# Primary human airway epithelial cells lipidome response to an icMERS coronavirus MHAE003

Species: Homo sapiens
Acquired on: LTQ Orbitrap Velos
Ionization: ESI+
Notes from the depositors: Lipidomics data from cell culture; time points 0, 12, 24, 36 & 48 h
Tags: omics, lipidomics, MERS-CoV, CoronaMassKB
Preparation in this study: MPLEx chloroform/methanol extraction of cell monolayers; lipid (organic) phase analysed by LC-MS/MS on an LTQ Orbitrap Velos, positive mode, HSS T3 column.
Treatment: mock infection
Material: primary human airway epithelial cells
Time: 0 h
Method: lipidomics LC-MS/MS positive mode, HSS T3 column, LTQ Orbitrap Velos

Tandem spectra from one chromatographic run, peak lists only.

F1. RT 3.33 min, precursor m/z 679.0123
++++, above 50% of base peak: 268.9976 | +++, 15-50%: 186.9947 | ++, 4-15%: 104.9919

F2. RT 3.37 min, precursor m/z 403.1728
++++, above 50% of base peak: 271.2403, 329.2919 | +++, 15-50%: 197.1843, 255.2377, 211.1325 | ++, 4-15%: 199.1475, 195.2005, 137.0914, 269.2121, 385.3674, 181.2095, 213.1426, 343.3331, 123.0625, 311.2984, 345.3101, 330.0633, 183.1878, 371.2839 | +, below 4%: 270.3110, 283.2440, 394.1315, 321.2199, 272.2386, 386.4224, 237.2092, 373.3703, 255.8599, 253.2901, 328.3365, 215.1967

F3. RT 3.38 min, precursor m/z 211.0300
++++, above 50% of base peak: 193.2082 | +++, 15-50%: 165.1575 | ++, 4-15%: 169.1407, 151.1252, 154.1531 | +, below 4%: 133.0920, 109.1093, 111.1130

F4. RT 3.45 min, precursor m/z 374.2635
++++, above 50% of base peak: 158.1890 | +++, 15-50%: 358.2534, 357.3431 | ++, 4-15%: 356.3126, 300.2328, 311.2152, 174.1331, 226.0554 | +, below 4%: 299.3128, 239.2455

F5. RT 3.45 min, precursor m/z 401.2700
++++, above 50% of base peak: 313.1608, 269.1347, 383.3290, 195.0982, 327.1767, 341.1919, 181.0828 | +++, 15-50%: 183.0623, 191.0396, 197.0767, 271.0932, 253.1390, 253.1039, 123.0416, 327.1171, 211.0918, 137.0558, 128.9531, 269.0807, 213.0221, 390.8525, 365.3194, 175.1111, 142.0664, 396.8248, 356.3399, 173.1008, 340.3490 | ++, 4-15%: 348.1508, 176.8488

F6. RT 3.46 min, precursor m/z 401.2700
++++, above 50% of base peak: 383.4246, 327.3356 | +++, 15-50%: 269.1863, 313.2796, 392.8601, 341.2948, 253.1819, 185.1825, 271.1884, 181.1534, 255.1999, 365.4510 | ++, 4-15%: 384.2950, 343.3607, 195.1873, 355.4324, 213.1338, 357.2606, 370.2140, 197.2055, 325.3770, 243.2536, 227.1445, 283.2761, 199.2200, 136.8663, 326.3043, 369.3407, 301.3730, 210.1084 | +, below 4%: 138.0380, 165.0620, 366.3409, 214.0600, 257.2902, 177.2195

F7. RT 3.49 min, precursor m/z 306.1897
++++, above 50% of base peak: 288.2485 | +++, 15-50%: 243.1782, 177.1507, 289.1681, 262.0406 | ++, 4-15%: 201.2003, 200.1982, 214.9378, 274.3150, 143.1907, 272.2458, 185.9991, 271.2439, 211.1764, 207.0985, 285.7844, 275.2948, 150.1400, 174.9593, 139.1658, 209.9276, 296.1646, 137.0157, 95.9766 | +, below 4%: 125.0529, 181.0107, 121.1403, 135.0649, 156.1891, 173.9592, 244.0566, 140.1367, 199.2520, 213.1972, 81.9980

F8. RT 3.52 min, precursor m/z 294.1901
++++, above 50% of base peak: 174.1486, 149.9023 | +++, 15-50%: 140.1431, 257.9186, 148.0760, 103.9582

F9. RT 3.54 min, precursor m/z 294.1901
++++, above 50% of base peak: 276.2450 | +++, 15-50%: 231.2682, 101.1384 | ++, 4-15%: 181.2157, 234.1870, 179.1441, 252.2679, 181.9057, 219.2337, 217.2419 | +, below 4%: 212.1761, 274.7576, 83.1117, 266.1449, 239.2054, 152.9033, 151.8665, 224.1845, 223.1916, 150.1767, 261.0045

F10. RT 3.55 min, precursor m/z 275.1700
++++, above 50% of base peak: 257.2446, 258.1860 | +++, 15-50%: 218.2198, 233.2302 | ++, 4-15%: 259.1189, 171.2194, 192.1333, 247.2157, 146.1829, 162.1418, 241.0081, 239.3019, 172.1999, 111.0324, 166.1667, 219.1397 | +, below 4%: 113.1377, 243.3060, 228.1015, 244.8257

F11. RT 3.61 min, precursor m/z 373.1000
++++, above 50% of base peak: 357.0663, 287.0056 | +++, 15-50%: 285.0088 | ++, 4-15%: 286.0090 | +, below 4%: 341.0356, 268.9970

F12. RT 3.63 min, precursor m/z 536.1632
++++, above 50% of base peak: 299.0612, 281.0507 | +++, 15-50%: 149.0446, 415.0357, 344.9756, 167.0551, 359.0280 | ++, 4-15%: 223.0632, 221.0840, 341.0174, 239.0945 | +, below 4%: 225.0422, 326.9644, 355.0696, 503.1072

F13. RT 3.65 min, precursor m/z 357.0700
++++, above 50% of base peak: 357.0666, 287.0060 | +++, 15-50%: 286.0092, 285.0090 | +, below 4%: 270.9741, 268.9947, 341.0356, 267.9991, 269.9776, 91.0574

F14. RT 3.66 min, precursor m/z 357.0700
++++, above 50% of base peak: 269.1148 | +++, 15-50%: 268.0796, 267.0859 | ++, 4-15%: 341.2301, 340.3644, 339.3181, 287.1058, 271.1294 | +, below 4%: 285.2067, 270.0518, 283.2294, 245.2846, 297.2690, 311.3649

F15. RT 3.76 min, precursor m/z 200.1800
++++, above 50% of base peak: 179.0256, 132.9627

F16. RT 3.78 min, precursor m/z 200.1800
++++, above 50% of base peak: 183.2343, 126.0391 | +++, 15-50%: 169.0769, 181.2235 | ++, 4-15%: 126.8455, 170.0465, 164.1639 | +, below 4%: 184.0073, 105.0646

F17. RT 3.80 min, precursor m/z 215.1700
++++, above 50% of base peak: 185.1978, 74.0703 | +++, 15-50%: 197.1874, 99.1236, 156.1992, 138.1658, 140.1455, 155.1984, 198.1681 | ++, 4-15%: 196.1902, 123.1429, 169.1851, 116.0958, 182.2070, 97.1225, 168.1768, 139.1271, 159.1549, 127.1678, 141.0790, 82.1019, 170.0940, 157.1501 | +, below 4%: 185.9933, 142.1426, 179.1263, 126.1190, 100.0941, 145.1372, 133.1053

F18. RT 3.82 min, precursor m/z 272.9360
++++, above 50% of base peak: 160.1392, 254.3095 | +++, 15-50%: 157.0942 | ++, 4-15%: 160.7997, 199.2395, 200.1967, 257.2627, 183.1387, 198.2319, 240.2607, 214.2727, 226.2169, 242.2834, 142.1138, 123.1528, 181.1862, 184.2001 | +, below 4%: 201.1521, 217.2041

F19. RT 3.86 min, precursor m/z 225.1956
++++, above 50% of base peak: 207.2222 | +++, 15-50%: 165.1932 | ++, 4-15%: 151.1353, 167.1751, 138.9458, 168.2061, 163.1879 | +, below 4%: 155.1990, 161.2056, 166.1245

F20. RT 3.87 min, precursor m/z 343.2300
++++, above 50% of base peak: 143.1174 | +++, 15-50%: 140.1429, 211.0933, 269.1351 | ++, 4-15%: 255.1195, 183.0626, 151.0724, 181.0826, 225.1914, 283.1494, 325.2448 | +, below 4%: 141.1436, 283.2082, 158.1162, 156.1385, 285.2147, 268.9472, 223.0970

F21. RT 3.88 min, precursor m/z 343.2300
++++, above 50% of base peak: 143.1245 | ++, 4-15%: 325.3465, 211.1709, 285.3526, 269.2008, 283.2437, 140.1576 | +, below 4%: 255.1948, 183.1244

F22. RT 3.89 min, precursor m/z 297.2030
++++, above 50% of base peak: 227.2165 | +++, 15-50%: 195.2486 | ++, 4-15%: 227.8232, 265.3326 | +, below 4%: 225.8710

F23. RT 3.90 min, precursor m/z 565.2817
++++, above 50% of base peak: 547.5124, 548.5223 | ++, 4-15%: 533.4368 | +, below 4%: 549.4124, 546.5156

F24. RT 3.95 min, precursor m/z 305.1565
++++, above 50% of base peak: 287.3139 | +++, 15-50%: 118.1428 | ++, 4-15%: 247.2890, 177.2265, 288.2672, 189.1988, 259.2714, 187.1648, 184.2076, 230.2758, 139.1761, 245.2547, 173.2081, 289.2019, 163.1561 | +, below 4%: 185.9903, 233.2798

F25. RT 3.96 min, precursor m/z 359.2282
++++, above 50% of base peak: 143.1174 | ++, 4-15%: 211.0929, 123.0411, 140.1429, 255.1194, 271.1510, 197.0780, 285.1275, 151.0723, 137.0569, 271.0923, 98.0961 | +, below 4%: 227.0874, 103.0389, 285.2147, 138.1277, 213.1082, 104.0421, 271.1101, 301.2086, 114.0911, 199.1763

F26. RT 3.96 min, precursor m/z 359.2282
++++, above 50% of base peak: 143.1480 | ++, 4-15%: 341.3153, 285.2576, 271.2300, 342.3480, 255.2351, 211.1985, 197.1853, 301.3586 | +, below 4%: 122.9951, 213.1724, 227.2393, 156.1738, 327.1964

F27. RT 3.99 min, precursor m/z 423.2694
++++, above 50% of base peak: 223.2118 | +++, 15-50%: 414.9234 | ++, 4-15%: 405.3937, 391.4008, 239.1587 | +, below 4%: 406.4182, 365.3915, 393.3784, 347.4230, 253.2943

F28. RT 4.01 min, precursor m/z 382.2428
++++, above 50% of base peak: 364.3420, 217.1803 | +++, 15-50%: 365.3435, 123.0153 | ++, 4-15%: 350.4201, 322.3520, 97.0679, 324.3418, 347.3209, 363.4151, 99.1073, 250.2639, 125.1087, 289.2245, 310.3087, 251.2934, 265.2567 | +, below 4%: 279.7022, 215.2571, 337.3477, 245.2094, 323.3636, 268.2547, 285.3211, 325.2174

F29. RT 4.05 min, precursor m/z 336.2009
++++, above 50% of base peak: 319.2878, 123.1313, 291.2845, 115.1522, 301.3466, 318.3932 | +++, 15-50%: 169.1886, 261.2835, 141.1649, 201.2039, 243.2262 | ++, 4-15%: 251.3142, 283.3200, 173.1103, 157.0458, 255.3148, 215.0164, 276.1534, 165.1122, 177.2169, 185.1485 | +, below 4%: 203.1569, 279.7203, 125.1308, 116.0781, 109.0853, 124.0289, 320.2830, 158.8521, 262.3145, 170.1420, 219.2665, 292.3249

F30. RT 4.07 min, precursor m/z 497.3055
++++, above 50% of base peak: 195.0983, 151.0723 | +++, 15-50%: 165.0879, 239.1246, 163.0721 | ++, 4-15%: 227.1242, 271.1507, 239.0993, 197.1143 | +, below 4%: 365.1910, 281.1356, 207.0978, 315.1754, 186.0582, 281.0983, 241.1400, 140.1433

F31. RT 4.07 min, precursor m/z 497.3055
++++, above 50% of base peak: 465.4309 | +++, 15-50%: 239.1984, 271.2581, 439.3909, 421.4662, 281.2061, 315.3067, 479.4747 | ++, 4-15%: 227.2639, 423.4186, 437.4628, 433.4769, 403.3600, 271.9211, 464.1601, 239.8354, 365.4077, 325.3508, 440.4848, 155.1042 | +, below 4%: 420.7775, 466.2009, 387.4620, 151.1709, 285.3144, 461.5348, 367.4071, 369.3508, 401.3333, 385.2315, 311.3391, 396.6761

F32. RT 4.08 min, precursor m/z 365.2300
++++, above 50% of base peak: 140.1429, 307.1491, 307.1122 | +++, 15-50%: 123.0812, 97.0647, 327.1412, 180.8639

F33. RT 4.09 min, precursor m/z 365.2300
++++, above 50% of base peak: 347.2787 | +++, 15-50%: 302.2708, 305.2357 | ++, 4-15%: 252.3159, 348.3546, 233.2672, 293.3407, 114.8601, 308.3320, 291.3542, 295.3478, 169.2138, 225.2832, 301.3057 | +, below 4%: 207.0380, 289.3197, 283.8759, 203.2458, 282.9010, 176.9030, 322.7125, 335.3064, 209.2156, 155.0317, 155.9577, 101.9738, 235.1412, 187.0679, 211.2451, 271.1924

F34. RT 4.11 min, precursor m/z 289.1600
++++, above 50% of base peak: 289.1594 | +++, 15-50%: 101.1105, 153.9998, 190.9724, 207.8597, 140.1447, 149.0594

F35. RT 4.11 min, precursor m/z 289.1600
++++, above 50% of base peak: 271.3066, 272.3079 | +++, 15-50%: 183.1818 | ++, 4-15%: 243.2851, 89.1000, 198.9987, 169.8758, 197.1640, 230.2795, 155.0646, 253.0702, 266.8668, 258.3217, 84.0227, 227.9297, 113.1203, 229.2308, 241.2462, 100.9815, 270.3244

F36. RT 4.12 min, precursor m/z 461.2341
++++, above 50% of base peak: 255.1196, 195.0986, 181.0831 | +++, 15-50%: 123.0413, 137.0568, 269.1351, 329.1575, 183.0622, 461.2332, 329.1902, 197.0778, 387.2138 | ++, 4-15%: 271.1510, 401.2506, 313.1615, 253.1403, 237.1456, 213.1090, 249.1060, 138.0649, 239.1247, 139.0726, 237.1092, 209.1141, 429.2110 | +, below 4%: 179.1037, 155.0676, 205.0807, 255.1574, 295.1508, 297.1310, 193.1197, 152.0803, 151.0729, 211.0925, 343.2075

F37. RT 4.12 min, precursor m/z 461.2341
++++, above 50% of base peak: 387.3459, 255.2379, 329.3167, 195.2079 | +++, 15-50%: 401.4321, 269.2812, 181.1962, 313.3381, 209.2202 | ++, 4-15%: 253.2774, 137.0801, 429.4130, 237.2438, 255.8863, 443.4372, 388.0263, 327.3263, 369.3222, 271.3351, 444.4612, 295.3243, 183.2171, 343.3582, 187.2370, 329.9917, 251.2046, 371.3739, 400.4765 | +, below 4%: 254.2213, 403.3327, 427.4482, 270.2959, 213.2336, 138.1122, 367.4015, 193.1964

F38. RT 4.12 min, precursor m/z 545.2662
++++, above 50% of base peak: 329.1561, 239.0997 | +++, 15-50%: 255.1199 | ++, 4-15%: 137.0567, 197.0781, 281.1350, 183.0619, 181.0832, 339.1770, 195.0984, 209.0772, 223.0938, 457.2375, 325.1638, 123.0414, 299.1236, 267.1177, 311.1837 | +, below 4%: 313.1600, 269.1357, 413.2123, 383.2051, 197.1141, 471.2572, 187.1436, 125.0215, 353.1915, 207.0726, 295.0912, 281.0986, 206.1031, 179.1032

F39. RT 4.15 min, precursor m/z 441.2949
++++, above 50% of base peak: 187.2051 | ++, 4-15%: 423.4774, 381.3119, 309.3168, 367.3698, 187.8713, 383.3778, 409.3010, 295.3079 | +, below 4%: 353.4364, 237.1349, 225.2741, 424.3311

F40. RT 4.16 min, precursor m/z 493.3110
++++, above 50% of base peak: 239.0994, 195.0983 | +++, 15-50%: 187.1433, 151.0719 | ++, 4-15%: 123.0410, 255.1188, 239.1244, 287.1459, 163.0717, 181.0827, 271.1486, 165.0871, 213.1098, 197.0780, 235.1055, 271.0996, 329.1554, 206.0790, 313.1605, 227.1242, 197.1171, 224.1237, 269.1340, 194.0769, 223.1040, 183.0969, 207.0729, 237.1509, 237.1093, 419.2303, 155.0491, 117.8432, 150.0594, 334.9033, 97.0649, 487.0261
